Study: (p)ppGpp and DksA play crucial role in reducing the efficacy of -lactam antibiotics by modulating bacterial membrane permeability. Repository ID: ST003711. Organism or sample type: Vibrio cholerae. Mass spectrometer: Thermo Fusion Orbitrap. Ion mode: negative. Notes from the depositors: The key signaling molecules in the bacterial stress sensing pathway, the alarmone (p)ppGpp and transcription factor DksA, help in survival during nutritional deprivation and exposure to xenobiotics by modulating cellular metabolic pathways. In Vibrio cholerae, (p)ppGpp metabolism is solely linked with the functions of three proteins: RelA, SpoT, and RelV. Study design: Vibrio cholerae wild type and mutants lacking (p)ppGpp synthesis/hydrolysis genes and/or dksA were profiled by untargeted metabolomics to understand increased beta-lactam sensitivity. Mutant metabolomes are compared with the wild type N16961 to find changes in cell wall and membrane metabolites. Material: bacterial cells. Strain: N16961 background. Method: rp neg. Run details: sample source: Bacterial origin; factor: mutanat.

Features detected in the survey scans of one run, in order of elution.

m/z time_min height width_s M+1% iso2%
259.1301 4.83 8.2e4 14 12 -
686.1421 4.83 7.3e4 7 - -
357.0893 4.89 7.7e4 5 - -
187.1088 4.89 4.5e4 7 - -
218.1034 4.92 7.4e5 7 9 -
231.1351 4.92 1.0e5 7 - -
286.0910 4.92 5.7e4 5 - -
185.0455 4.95 3.3e5 7 - -
141.0556 4.95 2.2e5 7 - -
97.0657 4.95 1.6e5 5 - -
207.0275 4.95 9.7e4 5 - -
259.1301 5.01 5.9e4 7 - -
96.9599 5.01 4.5e4 9 - -
119.9468 5.10 6.0e4 39 - -
454.0317 5.10 5.2e4 9 - -
324.0952 5.13 1.3e6 5 13 -
392.0826 5.13 1.5e5 5 - -
387.0908 5.13 9.6e4 5 - -
360.0719 5.13 5.8e4 5 - -
115.9205 5.13 5.7e4 85 - -
717.2952 5.15 4.9e5 5 31 -
532.2627 5.15 1.4e5 5 20 -
229.1558 5.15 9.9e4 5 11 -
739.2774 5.15 7.9e4 5 - -
309.0843 5.18 1.3e6 7 13 -
377.0717 5.18 1.3e5 5 - -
149.0276 5.18 1.0e5 7 - -
227.1402 5.18 7.6e4 7 14 -
93.0077 5.18 5.1e4 289 - -
403.5559 5.24 4.3e4 14 24 -
728.2286 5.27 2.3e5 7 33 7
117.0556 5.27 6.7e4 9 - -
750.2108 5.27 4.3e4 7 32 -
145.0505 5.33 1.4e5 9 7 -
271.0702 5.42 7.1e4 5 - -
229.1558 5.48 4.6e4 7 - -
726.2129 5.54 1.8e5 9 32 5
547.0638 5.57 2.3e5 9 13 -
547.5654 5.57 7.4e4 9 41 -
227.0198 5.60 1.9e5 7 12 28
115.9205 5.60 6.1e4 44 - -
128.0174 5.63 5.7e4 11 - -
342.0880 5.66 4.3e4 7 - -
158.9784 5.72 7.3e4 126 - -
91.0035 5.78 4.9e6 319 3 1
129.0556 5.81 1.7e5 7 7 -
298.1774 5.81 6.4e4 9 15 -
790.0666 5.81 4.5e4 9 23 -
229.1559 5.84 9.4e4 7 - -
119.9468 5.84 6.8e4 52 - -
112.9854 5.90 8.7e5 126 - -
340.1264 5.90 1.7e5 7 13 -
102.9566 5.90 6.6e4 124 - -
357.1166 5.90 5.3e4 7 - -
330.0977 5.90 4.0e4 7 - -
146.9385 5.93 4.0e4 34 - -
129.9756 5.98 2.0e5 124 - -
146.9658 6.01 1.3e6 126 - -
221.9469 6.01 7.7e4 275 6 -
183.0662 6.01 7.6e4 23 9 -
91.0097 6.07 2.2e5 7 - -
91.0106 6.07 1.9e5 9 - -
91.0117 6.07 1.6e5 9 - -
91.0127 6.07 1.5e5 9 - -
784.1519 6.07 1.3e5 9 - -
90.9941 6.07 1.2e5 11 - -
90.9922 6.07 1.1e5 11 - -
90.9913 6.07 1.0e5 7 - -
90.9906 6.07 9.6e4 5 - -
344.1828 6.13 3.5e5 7 - -
93.0077 6.13 4.7e4 28 - -
129.0556 6.16 2.6e5 7 7 -
178.9777 6.25 5.6e4 41 - -
165.0192 6.25 4.8e4 9 - -
111.0198 6.28 5.0e4 234 - -
175.0611 6.31 9.9e4 7 - -
115.9205 6.34 6.3e4 20 - -
122.0246 6.37 7.0e4 21 - -
227.0133 6.43 8.5e4 7 - -
87.0086 6.49 6.8e4 41 - -
93.0077 6.55 5.1e4 51 - -
80.9747 6.58 7.4e4 37 - -
455.0976 6.60 4.9e5 7 - -
115.9205 6.63 6.4e4 18 - -
332.1618 6.63 5.1e4 9 21 -
243.1715 6.75 2.0e5 7 13 -
115.9205 6.78 7.0e4 9 - -
80.9747 6.87 6.5e4 18 - -
115.9205 6.93 6.9e4 9 - -
357.2145 6.96 9.6e4 7 - -
80.9747 7.11 7.4e4 39 - -
421.1368 7.14 8.9e4 7 - -
375.1312 7.14 4.5e4 7 - -
358.1986 7.22 5.8e5 9 17 -
380.1806 7.22 7.0e4 7 - -
115.9205 7.25 8.0e4 25 - -
172.0978 7.25 7.1e4 7 - -
444.2466 7.25 4.3e4 5 - -
92.0068 7.34 1.2e5 258 - -
712.8434 7.46 2.2e5 7 64 -
